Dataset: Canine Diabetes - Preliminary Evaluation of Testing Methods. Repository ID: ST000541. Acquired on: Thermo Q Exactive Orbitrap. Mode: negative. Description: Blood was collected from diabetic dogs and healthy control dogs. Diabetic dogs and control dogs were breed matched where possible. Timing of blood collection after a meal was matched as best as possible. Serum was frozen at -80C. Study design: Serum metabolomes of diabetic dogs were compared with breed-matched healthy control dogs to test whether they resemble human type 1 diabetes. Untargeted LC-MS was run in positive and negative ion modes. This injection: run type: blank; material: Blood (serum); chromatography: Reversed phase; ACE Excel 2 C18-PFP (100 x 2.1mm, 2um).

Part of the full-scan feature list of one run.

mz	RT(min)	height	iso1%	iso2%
194.931	0.82	7.8e4	-	-
246.970	0.82	7.4e4	-	-
142.910	0.82	6.1e4	-	-
126.881	0.82	4.7e4	-	-
186.892	0.82	4.3e4	-	-
149.009	0.83	6.4e4	-	-
530.880	0.83	6.0e4	-	-
111.973	0.83	5.6e4	-	-
122.947	0.83	3.9e4	-	-
185.022	0.83	3.4e4	-	-
163.847	0.83	3.2e4	-	-
205.840	0.83	2.3e5	-	-
207.837	0.83	2.1e5	-	-
209.834	0.83	7.7e4	-	-
105.019	0.83	6.3e4	-	-
89.077	0.83	6.0e4	-	-
179.841	0.83	5.2e4	-	-
96.960	0.83	1.4e5	-	-
100.988	0.83	9.2e4	-	-
210.914	0.83	5.5e4	-	-
152.986	0.83	5.5e4	-	-
97.004	0.83	4.1e4	-	-
223.849	0.83	3.1e4	-	-
170.871	0.84	1.0e5	-	-
230.899	0.84	8.3e4	-	-
131.010	0.84	4.4e4	-	-
86.007	0.85	3.7e4	-	-
208.917	0.85	1.4e5	-	-
172.868	0.85	6.6e4	-	-
254.904	0.85	3.8e4	-	-
440.885	0.85	3.3e4	-	-
214.861	0.85	3.1e4	-	-
236.916	0.85	3.1e4	-	-
89.075	0.85	1.1e5	-	-
290.861	0.85	5.1e4	-	-
288.858	0.85	3.3e4	-	-
92.007	0.86	1.4e5	-	-
170.945	0.86	7.7e4	-	-
88.901	0.86	6.5e4	-	-
238.931	0.86	3.8e4	-	-
132.967	0.86	3.3e4	-	-
178.884	0.86	2.6e5	-	-
341.108	0.86	2.2e5	13	-
180.881	0.86	8.7e4	-	-
435.044	0.86	7.9e4	10	65
115.015	0.86	6.5e4	-	-
489.063	0.86	4.2e4	-	-
445.073	0.87	7.9e4	11	35
298.887	0.87	3.1e4	-	-
455.102	0.88	7.1e4	-	-
96.009	0.88	3.7e4	-	-
100.988	0.88	8.3e4	-	-
166.924	0.88	1.8e5	-	-
268.953	0.88	6.7e4	-	-
182.896	0.88	4.7e4	-	-
138.031	0.88	3.2e4	-	-
133.991	0.89	6.3e4	-	-
343.994	0.89	1.1e5	-	-
208.947	0.89	7.1e4	-	-
345.001	0.89	4.3e4	-	-
255.822	0.89	1.9e5	-	-
136.932	0.89	1.1e5	-	-
244.929	0.89	3.1e4	-	-
193.036	0.90	3.3e4	-	-
91.059	0.90	1.8e5	-	-
231.978	0.90	5.0e4	-	-
138.929	0.90	3.4e4	-	-
99.020	0.90	3.4e4	-	-
245.058	0.90	3.1e4	-	-
257.819	0.90	2.2e5	-	-
180.900	0.90	1.5e5	-	-
92.007	0.90	1.4e5	-	-
89.011	0.90	1.4e5	-	-
201.068	0.90	1.2e5	-	-
169.058	0.90	8.1e4	-	-
191.040	0.90	7.4e4	-	-
210.972	0.90	6.8e4	-	-
149.045	0.91	1.2e5	-	-
232.974	0.91	1.7e5	-	-
259.816	0.92	6.2e4	-	-
94.925	0.93	2.1e5	-	-
89.010	0.94	1.8e5	-	-
136.910	0.94	7.9e4	-	-
92.928	0.95	2.7e5	-	-
89.075	0.95	1.0e5	-	-
232.915	0.95	7.5e4	-	-
100.946	0.97	1.8e5	-	-
94.925	0.97	1.5e5	-	-
128.035	0.99	4.0e4	-	-
215.033	0.99	8.1e4	-	-
102.020	0.99	5.6e4	-	-
89.076	1.00	8.8e4	-	-
135.971	1.00	8.9e4	-	-
88.899	1.01	7.3e4	-	-
89.075	1.02	9.8e4	-	-
88.901	1.02	8.9e4	-	-
224.963	1.02	6.7e4	-	-
92.928	1.03	1.6e5	-	-
144.030	1.05	3.4e4	-	-
115.004	1.05	5.1e4	-	-
244.991	1.06	4.1e4	-	-
78.958	1.06	3.1e4	-	-
100.988	1.07	1.1e5	-	-
256.955	1.07	5.2e4	-	-
124.991	1.08	3.8e4	-	-
146.046	1.08	3.6e4	-	-
88.967	1.08	1.5e5	-	-
89.075	1.09	1.2e5	-	-
88.899	1.10	1.1e5	-	-
89.077	1.11	5.7e4	-	-
248.960	1.12	7.8e4	-	-
170.943	1.12	4.1e4	-	-
308.915	1.12	3.4e4	-	-
88.901	1.13	8.2e4	-	-
226.978	1.13	3.5e4	-	-
159.005	1.14	3.7e4	-	-
180.999	1.14	3.3e4	-	-
103.003	1.15	2.2e5	-	-
302.898	1.15	3.7e4	-	-
178.958	1.15	8.4e4	-	-
308.930	1.17	3.0e4	-	-
117.019	1.18	5.8e4	-	-
100.988	1.19	9.8e4	-	-
116.035	1.19	4.4e4	-	-
127.999	1.20	3.6e4	-	-
92.007	1.21	1.6e5	-	-
262.972	1.21	1.2e5	-	-
146.983	1.21	2.8e5	3	31
201.038	1.21	1.5e5	-	-
129.017	1.21	1.0e5	-	-
187.042	1.21	9.5e4	-	-
208.955	1.21	6.9e4	-	-
286.970	1.21	6.7e4	-	-
306.961	1.21	6.3e4	-	-
263.008	1.21	6.0e4	-	-
224.999	1.21	5.2e4	-	-
213.889	1.21	4.3e4	-	-
178.920	1.21	3.8e4	-	-
232.939	1.21	3.8e4	-	-
178.994	1.21	3.6e4	-	-
158.847	1.21	3.4e4	-	-
208.983	1.21	3.4e4	-	-
210.950	1.21	3.3e4	-	-
215.886	1.21	3.1e4	-	-
201.001	1.22	2.9e5	6	-
188.949	1.22	8.6e4	-	-
119.035	1.22	1.2e5	-	-
100.988	1.23	1.0e5	-	-
146.010	1.25	5.0e4	-	-
145.014	1.25	3.4e4	-	-
201.015	1.25	3.0e4	-	-
88.965	1.25	1.9e5	-	-
89.075	1.26	8.7e4	-	-
88.899	1.27	1.0e5	-	-
148.025	1.27	6.4e4	-	-
102.949	1.27	3.9e4	-	-
88.004	1.27	2.7e5	-	-
130.015	1.27	1.5e5	-	-
103.015	1.27	1.4e5	-	-
112.004	1.27	6.5e4	-	-
89.076	1.27	5.7e4	-	-
207.837	1.27	4.6e4	-	-
99.020	1.27	3.6e4	-	-
123.902	1.27	3.4e4	-	-
92.007	1.28	1.5e5	-	-
100.988	1.28	1.1e5	-	-
86.007	1.28	3.1e4	-	-
344.880	1.28	6.4e4	-	-
178.949	1.28	5.5e4	-	-
129.031	1.30	3.3e4	-	-
115.999	1.30	5.2e4	-	-
92.025	1.31	5.8e4	-	-
226.928	1.31	3.5e4	-	-
88.965	1.33	1.9e5	-	-
189.999	1.33	4.3e4	-	-
92.007	1.33	1.6e5	-	-
101.007	1.33	4.5e4	-	-
100.988	1.35	1.1e5	-	-
352.931	1.36	4.7e4	-	-
254.884	1.38	4.0e4	-	-
89.011	1.39	1.5e5	-	-
100.988	1.39	1.1e5	-	-
205.840	1.42	5.1e4	-	-
92.025	1.43	5.0e4	-	-
126.936	1.43	4.5e4	-	-
89.075	1.43	1.5e5	-	-
88.899	1.44	1.4e5	-	-
244.929	1.45	3.1e4	-	-
100.988	1.46	1.1e5	-	-
284.917	1.49	7.1e4	-	-
89.010	1.51	2.1e5	-	-
147.030	1.51	4.8e4	-	-
154.974	1.51	3.9e4	-	-
78.959	1.52	3.5e4	-	-
89.075	1.53	1.0e5	-	-
92.025	1.54	4.1e4	-	-
229.916	1.54	3.2e4	-	-
206.972	1.55	5.1e4	-	-
89.077	1.55	4.9e4	-	-
156.963	1.55	4.3e4	-	-
